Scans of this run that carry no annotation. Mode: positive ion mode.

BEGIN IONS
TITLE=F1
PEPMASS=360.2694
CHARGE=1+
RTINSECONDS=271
116.146 5
152.164 4
175.159 11
185.223 9
200.244 100
203.173 3
212.241 56
213.239 60
224.829 18
279.155 7
285.322 7
301.351 11
319.137 47
324.044 4
328.091 3
328.745 10
343.244 23
END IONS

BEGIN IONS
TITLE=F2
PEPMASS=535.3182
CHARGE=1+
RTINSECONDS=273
175.211 14
197.080 14
207.098 17
237.200 14
271.309 14
286.776 15
309.283 21
317.185 15
397.432 38
417.002 15
431.804 22
437.305 34
445.308 18
449.987 16
453.185 100
475.477 37
477.321 92
498.997 17
506.844 21
517.429 78
518.528 41
526.023 30
END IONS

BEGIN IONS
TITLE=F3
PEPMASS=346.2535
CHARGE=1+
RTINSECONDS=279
110.095 4
118.029 8
119.957 6
125.136 13
147.164 5
151.996 6
181.215 4
200.160 12
201.846 5
241.244 19
243.291 9
254.102 11
264.260 18
271.269 5
272.224 4
278.267 11
285.324 28
286.282 12
300.131 8
310.197 9
327.256 29
328.309 100
END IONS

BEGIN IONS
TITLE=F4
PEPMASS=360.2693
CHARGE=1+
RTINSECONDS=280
116.158 10
117.150 4
125.111 4
132.157 5
134.123 6
200.226 100
203.197 5
212.201 12
214.124 43
239.217 6
276.347 5
277.341 11
278.162 13
286.249 6
299.333 8
300.123 5
301.098 9
307.333 12
313.346 6
319.343 18
342.329 28
343.123 13
END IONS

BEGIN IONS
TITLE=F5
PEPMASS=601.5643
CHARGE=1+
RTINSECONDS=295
240.240 7
301.301 65
416.352 5
516.196 4
519.395 6
540.921 3
582.827 5
583.883 12
584.502 100
END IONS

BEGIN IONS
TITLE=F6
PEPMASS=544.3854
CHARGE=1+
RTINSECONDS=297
166.048 8
209.172 5
227.230 7
284.717 9
316.802 8
359.441 7
365.298 7
377.022 11
390.716 8
402.265 10
415.311 6
439.398 18
440.328 7
457.326 15
485.361 9
490.750 9
499.148 8
526.279 23
527.383 100
532.529 6
533.344 5
535.475 8
END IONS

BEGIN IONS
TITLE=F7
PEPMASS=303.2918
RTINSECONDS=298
240.252 18
241.223 100
242.211 29
END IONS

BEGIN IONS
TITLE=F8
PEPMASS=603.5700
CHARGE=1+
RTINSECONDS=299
241.294 17
265.305 33
301.282 86
302.315 100
303.335 48
413.217 26
422.343 13
465.356 63
493.848 14
516.536 14
517.664 13
521.248 37
522.046 14
524.841 71
525.620 11
529.761 17
535.326 17
541.439 11
568.362 12
585.210 27
586.419 57
592.443 17
END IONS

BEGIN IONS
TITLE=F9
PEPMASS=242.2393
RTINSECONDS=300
81.093 7
110.078 41
166.112 6
185.211 27
198.132 6
212.169 17
213.269 100
234.222 8
END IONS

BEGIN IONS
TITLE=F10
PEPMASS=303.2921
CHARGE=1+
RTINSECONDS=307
240.233 14
241.236 28
242.239 100
303.291 19
END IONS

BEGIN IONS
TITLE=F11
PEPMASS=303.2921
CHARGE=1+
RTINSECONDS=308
240.288 20
241.263 100
242.286 47
END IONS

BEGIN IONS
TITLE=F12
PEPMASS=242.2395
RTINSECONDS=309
99.038 11
100.018 12
137.984 4
141.147 3
183.201 7
198.043 13
200.976 15
207.036 29
225.240 100
END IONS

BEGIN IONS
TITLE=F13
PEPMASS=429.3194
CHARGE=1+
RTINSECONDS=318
117.039 25
121.054 7
179.198 11
218.960 73
224.252 8
310.666 8
312.350 11
318.164 7
319.057 10
328.369 14
341.113 100
346.996 18
349.231 7
367.365 7
368.364 49
371.296 92
376.403 9
393.471 16
401.385 7
410.494 16
411.466 96
412.424 25
END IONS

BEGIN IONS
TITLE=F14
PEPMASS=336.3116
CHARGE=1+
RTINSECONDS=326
115.889 18
138.981 17
170.154 29
209.188 17
253.014 16
275.198 100
313.044 18
END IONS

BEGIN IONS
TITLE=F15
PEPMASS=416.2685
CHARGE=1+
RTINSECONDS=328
119.147 42
120.148 30
212.129 18
234.229 17
256.204 12
267.812 8
272.161 11
278.238 13
296.277 7
311.259 100
331.095 7
353.232 10
356.392 40
357.206 41
370.667 28
371.434 50
372.352 16
381.428 9
397.675 56
398.469 65
399.367 82
407.880 10
END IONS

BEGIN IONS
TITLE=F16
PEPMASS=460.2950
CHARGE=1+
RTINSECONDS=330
251.171 5
253.177 4
257.266 4
266.930 7
283.235 4
293.356 8
298.226 8
363.347 15
378.217 9
380.331 91
381.388 7
384.291 4
398.336 7
399.288 10
401.740 4
402.461 4
403.353 5
416.316 7
425.364 6
442.415 21
443.410 100
444.188 5
END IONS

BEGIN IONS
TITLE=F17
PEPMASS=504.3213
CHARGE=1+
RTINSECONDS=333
235.130 8
291.336 9
347.171 9
355.350 6
385.247 8
398.331 16
401.375 7
402.276 8
403.463 17
417.357 29
419.094 7
422.226 10
424.279 58
425.426 10
443.477 9
444.929 21
446.304 16
469.141 8
485.482 8
487.292 100
492.042 16
493.195 11
END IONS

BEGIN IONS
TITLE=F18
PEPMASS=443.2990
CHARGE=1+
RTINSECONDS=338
272.059 1
385.295 1
443.293 100
END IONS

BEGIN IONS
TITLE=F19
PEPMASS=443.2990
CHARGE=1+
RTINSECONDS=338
117.125 5
127.125 5
165.053 4
246.268 4
271.999 100
308.364 3
315.205 6
335.237 4
338.322 5
356.252 7
363.372 3
369.229 4
371.412 4
372.286 4
382.305 21
383.240 6
385.070 13
398.731 6
401.258 5
407.313 10
425.263 51
426.279 98
END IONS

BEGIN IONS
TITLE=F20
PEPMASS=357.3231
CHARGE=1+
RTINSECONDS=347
103.077 3
218.837 4
245.279 3
247.313 6
283.344 15
299.247 100
325.318 4
339.370 26
340.369 3
END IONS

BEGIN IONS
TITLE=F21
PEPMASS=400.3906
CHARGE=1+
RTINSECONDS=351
102.128 13
169.922 5
228.206 6
232.170 56
233.174 100
240.221 11
301.056 10
308.228 6
339.309 7
346.216 6
366.979 11
376.918 6
400.385 8
END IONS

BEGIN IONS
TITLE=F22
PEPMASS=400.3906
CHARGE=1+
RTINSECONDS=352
102.127 66
232.178 41
233.182 100
299.226 9
300.224 12
313.279 19
339.417 14
382.393 6
383.262 4
END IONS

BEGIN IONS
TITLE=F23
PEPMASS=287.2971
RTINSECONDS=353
240.233 7
241.237 51
242.240 22
287.297 100
END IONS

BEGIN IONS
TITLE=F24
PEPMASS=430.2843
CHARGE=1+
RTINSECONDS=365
200.004 7
219.018 11
234.281 8
342.064 8
345.132 12
350.365 36
357.332 7
363.003 15
368.454 12
369.194 9
370.848 14
372.198 8
373.275 10
377.187 8
386.155 7
389.324 7
394.286 12
395.286 12
402.247 10
412.336 70
413.335 100
421.372 62
END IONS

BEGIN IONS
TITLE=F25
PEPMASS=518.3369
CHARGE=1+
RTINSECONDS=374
184.183 3
272.283 8
323.316 3
327.222 4
355.365 5
431.402 6
438.469 100
440.032 4
450.967 4
458.473 5
465.189 5
483.720 5
499.462 4
500.473 20
501.444 12
END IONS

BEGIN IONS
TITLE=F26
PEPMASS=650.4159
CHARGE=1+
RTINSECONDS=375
317.938 25
326.961 35
330.702 23
346.931 22
376.809 32
398.479 31
415.738 38
426.058 36
427.827 26
439.187 28
444.935 21
470.848 20
486.666 24
499.941 20
522.404 29
532.298 51
553.542 100
570.536 34
626.247 30
632.172 25
633.208 61
634.367 24
END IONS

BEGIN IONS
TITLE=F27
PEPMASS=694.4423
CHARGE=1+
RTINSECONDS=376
196.087 14
417.106 19
421.952 23
428.472 10
487.350 12
503.480 9
509.504 8
558.513 8
596.832 6
597.690 5
609.417 34
612.226 3
614.430 33
632.379 13
634.761 9
636.519 9
662.471 4
677.008 100
677.734 10
END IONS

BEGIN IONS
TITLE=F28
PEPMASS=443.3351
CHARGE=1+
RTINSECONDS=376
399.374 5
424.523 7
425.402 90
426.397 100
END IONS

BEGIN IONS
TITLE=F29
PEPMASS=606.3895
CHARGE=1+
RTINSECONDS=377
227.259 22
262.298 37
265.301 46
331.834 47
349.206 28
395.668 28
407.290 60
418.677 18
435.280 35
437.328 18
462.968 27
464.746 68
508.379 38
509.581 37
526.516 52
530.509 100
548.368 38
553.475 24
559.684 26
588.021 77
588.771 80
589.510 75
END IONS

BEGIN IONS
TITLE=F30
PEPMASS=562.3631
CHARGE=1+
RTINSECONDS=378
175.163 68
233.205 35
261.972 30
277.258 58
291.268 32
292.765 77
310.168 26
332.025 47
357.379 92
369.339 40
372.892 76
388.822 27
439.954 37
450.288 30
469.346 30
479.356 28
515.869 31
517.392 100
527.931 33
532.429 45
544.632 53
551.303 49
END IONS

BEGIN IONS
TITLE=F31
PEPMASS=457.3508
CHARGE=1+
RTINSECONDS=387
117.135 16
239.174 18
307.257 12
317.173 10
321.168 20
323.248 14
327.242 15
329.332 23
350.710 13
367.305 11
370.293 14
393.354 11
397.314 27
399.315 100
405.473 24
421.290 19
428.443 11
438.354 34
439.359 98
440.356 65
445.712 26
448.397 100
END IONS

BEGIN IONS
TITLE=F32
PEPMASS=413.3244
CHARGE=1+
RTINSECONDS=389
161.132 8
173.168 8
185.138 15
199.201 9
269.165 14
270.206 7
289.052 7
291.242 8
313.324 14
314.171 9
321.182 7
325.392 8
331.296 7
353.272 25
355.371 19
367.296 14
372.330 9
381.369 6
384.385 12
394.187 25
395.382 100
396.424 28
END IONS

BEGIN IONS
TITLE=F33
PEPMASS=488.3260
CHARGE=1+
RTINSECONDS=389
99.999 25
121.027 29
121.065 34
133.086 100
133.144 26
146.919 28
148.881 27
165.092 73
170.158 28
203.814 32
246.148 31
272.212 28
277.217 65
278.854 64
296.865 35
322.075 33
359.208 48
367.692 33
387.725 32
464.735 31
END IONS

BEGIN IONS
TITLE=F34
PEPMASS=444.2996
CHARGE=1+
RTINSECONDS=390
118.931 25
121.066 93
121.841 27
133.087 94
139.021 29
139.093 27
147.861 26
165.092 79
209.119 42
283.821 25
286.860 29
315.183 100
319.921 33
323.984 27
350.830 27
413.035 29
427.309 34
441.194 27
END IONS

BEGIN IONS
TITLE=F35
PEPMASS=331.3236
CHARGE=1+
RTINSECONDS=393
268.263 15
269.267 42
270.271 100
331.326 13
END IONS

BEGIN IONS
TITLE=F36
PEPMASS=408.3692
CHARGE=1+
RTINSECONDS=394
105.034 100
105.070 51
106.037 27
106.073 21
107.977 4
117.009 3
144.812 4
170.066 3
193.835 4
211.930 4
224.176 4
249.872 4
252.110 8
303.138 17
304.143 46
330.156 4
END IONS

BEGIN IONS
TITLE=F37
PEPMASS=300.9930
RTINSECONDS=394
145.065 1
165.978 1
223.112 28
240.233 12
300.993 100
END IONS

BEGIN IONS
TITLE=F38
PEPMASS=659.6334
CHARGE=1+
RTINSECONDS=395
175.210 12
243.102 30
268.202 14
329.373 85
351.434 14
416.139 12
449.355 26
451.466 13
460.253 23
478.254 24
497.351 21
517.806 14
547.363 22
553.765 15
555.366 18
558.518 35
598.477 13
631.689 21
641.279 51
642.603 100
643.461 49
646.986 17
END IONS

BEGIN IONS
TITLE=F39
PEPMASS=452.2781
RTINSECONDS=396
311.284 100
434.296 11
435.416 74
END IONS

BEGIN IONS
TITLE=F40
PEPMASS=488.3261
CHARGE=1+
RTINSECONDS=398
231.213 3
275.175 6
279.112 5
289.282 7
316.265 9
319.363 5
348.942 8
359.297 7
407.345 7
408.413 100
409.457 8
421.185 5
425.286 6
428.280 11
430.655 12
456.184 3
469.482 14
471.457 92
478.701 13
END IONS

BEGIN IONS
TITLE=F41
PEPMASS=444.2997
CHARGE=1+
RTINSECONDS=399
117.071 5
137.125 4
166.184 4
273.173 6
289.246 3
310.357 3
314.210 5
315.314 9
347.330 16
364.424 60
365.236 3
370.328 3
388.359 7
391.271 6
402.044 7
407.681 5
413.058 3
415.404 7
425.384 12
426.363 34
427.353 100
435.680 19
END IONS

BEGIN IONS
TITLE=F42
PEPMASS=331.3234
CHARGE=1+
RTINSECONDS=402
115.087 14
116.090 7
130.087 4
147.113 3
148.117 3
242.239 6
268.264 13
269.267 37
270.271 100
331.323 15
END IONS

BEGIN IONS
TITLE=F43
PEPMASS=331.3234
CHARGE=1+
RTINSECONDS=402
115.032 6
241.229 4
268.255 16
269.282 100
270.242 22
END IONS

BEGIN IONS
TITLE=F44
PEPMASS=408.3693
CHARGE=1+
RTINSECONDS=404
105.034 100
105.070 57
106.037 29
106.073 21
251.107 4
252.110 9
303.139 16
304.142 40
330.159 5
END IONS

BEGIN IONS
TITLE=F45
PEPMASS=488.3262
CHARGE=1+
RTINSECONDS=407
391.451 26
408.405 100
409.050 5
470.568 4
471.453 12
END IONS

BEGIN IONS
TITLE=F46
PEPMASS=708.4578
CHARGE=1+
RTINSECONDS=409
185.195 30
192.157 45
277.329 35
361.116 18
369.780 12
383.443 43
496.603 8
498.893 10
527.563 50
540.922 43
567.311 23
594.546 25
611.647 5
628.446 22
631.772 22
644.860 49
645.529 44
691.232 100
END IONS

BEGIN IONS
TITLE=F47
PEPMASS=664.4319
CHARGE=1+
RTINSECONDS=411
309.243 21
348.372 27
367.364 22
381.211 29
473.482 47
534.600 30
543.365 28
566.559 31
567.569 86
581.586 42
582.395 45
584.561 54
602.523 39
603.565 28
606.357 23
607.541 48
608.472 41
628.470 32
635.527 24
645.385 19
646.577 28
647.454 100
END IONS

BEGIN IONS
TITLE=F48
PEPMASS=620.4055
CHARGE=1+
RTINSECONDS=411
189.230 15
349.010 17
398.338 17
407.446 15
409.694 19
410.837 25
455.489 14
458.878 28
479.538 18
488.512 21
496.185 17
519.430 18
522.381 18
523.552 100
536.354 17
540.609 24
556.881 42
588.308 23
589.639 22
602.690 77
603.509 48
611.597 16
END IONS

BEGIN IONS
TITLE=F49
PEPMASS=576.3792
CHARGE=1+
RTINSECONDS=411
172.224 12
227.803 8
230.176 6
265.065 7
378.359 15
397.366 6
398.444 10
411.394 15
413.435 8
479.361 6
494.477 6
496.658 13
497.684 36
515.362 9
518.431 18
530.387 6
533.351 100
534.565 9
544.428 12
556.424 6
558.556 31
559.490 43
END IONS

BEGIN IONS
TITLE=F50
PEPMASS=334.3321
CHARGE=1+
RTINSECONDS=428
120.089 71
134.060 100
143.086 92
148.150 58
169.081 60
212.112 56
223.887 64
226.737 68
275.267 64
END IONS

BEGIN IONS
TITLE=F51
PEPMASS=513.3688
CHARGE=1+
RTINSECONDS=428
375.195 100
452.869 3
453.772 4
455.166 73
495.409 24
496.396 7
END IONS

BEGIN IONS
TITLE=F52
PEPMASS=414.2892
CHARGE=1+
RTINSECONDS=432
163.841 83
165.936 83
173.200 80
199.001 76
249.958 91
264.850 90
301.686 90
308.278 83
322.836 100
372.067 95
383.807 82
408.808 86
END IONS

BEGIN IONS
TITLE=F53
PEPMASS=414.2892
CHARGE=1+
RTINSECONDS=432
271.266 6
299.309 3
327.377 16
396.669 18
397.376 100
END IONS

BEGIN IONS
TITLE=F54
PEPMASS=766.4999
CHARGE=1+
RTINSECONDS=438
177.135 4
335.248 4
661.582 4
705.557 9
748.868 21
749.536 100
750.197 4
END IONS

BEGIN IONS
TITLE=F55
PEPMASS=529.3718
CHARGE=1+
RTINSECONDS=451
184.074 30
529.372 100
END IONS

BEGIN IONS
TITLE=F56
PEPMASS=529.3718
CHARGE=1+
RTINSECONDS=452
184.008 100
471.313 4
510.406 3
511.396 60
END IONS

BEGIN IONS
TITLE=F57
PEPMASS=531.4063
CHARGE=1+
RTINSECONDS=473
104.107 43
105.111 10
184.074 100
185.077 25
186.078 5
512.393 12
531.404 6
END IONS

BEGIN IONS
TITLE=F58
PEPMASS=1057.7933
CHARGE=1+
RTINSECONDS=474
104.107 55
184.074 74
511.390 14
529.401 100
530.404 7
END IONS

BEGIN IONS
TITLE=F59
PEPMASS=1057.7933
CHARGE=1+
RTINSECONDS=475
511.559 25
528.699 8
529.758 100
543.518 10
631.711 3
632.745 47
END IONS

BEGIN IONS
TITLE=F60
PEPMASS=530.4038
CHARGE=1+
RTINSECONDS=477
104.107 44
105.111 3
184.074 100
185.077 8
511.390 8
530.404 9
END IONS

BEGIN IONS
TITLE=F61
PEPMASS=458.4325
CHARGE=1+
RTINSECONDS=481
102.052 86
315.242 4
357.437 15
441.298 100
END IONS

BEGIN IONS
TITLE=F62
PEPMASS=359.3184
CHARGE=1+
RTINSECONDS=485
115.063 29
116.057 15
117.143 4
130.058 7
131.039 5
147.082 7
148.076 6
268.281 5
269.256 17
270.284 11
296.307 17
297.301 100
298.295 73
END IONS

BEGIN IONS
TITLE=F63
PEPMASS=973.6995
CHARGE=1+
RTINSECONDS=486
346.363 20
469.338 20
486.187 4
487.392 100
912.676 5
END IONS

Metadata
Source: Homo sapiens
Acquired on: LTQ Orbitrap Velos
Treatment: viral protein NSP4 plasmid
Strain: HEK293T
Time: 48 h
Material: cells
Data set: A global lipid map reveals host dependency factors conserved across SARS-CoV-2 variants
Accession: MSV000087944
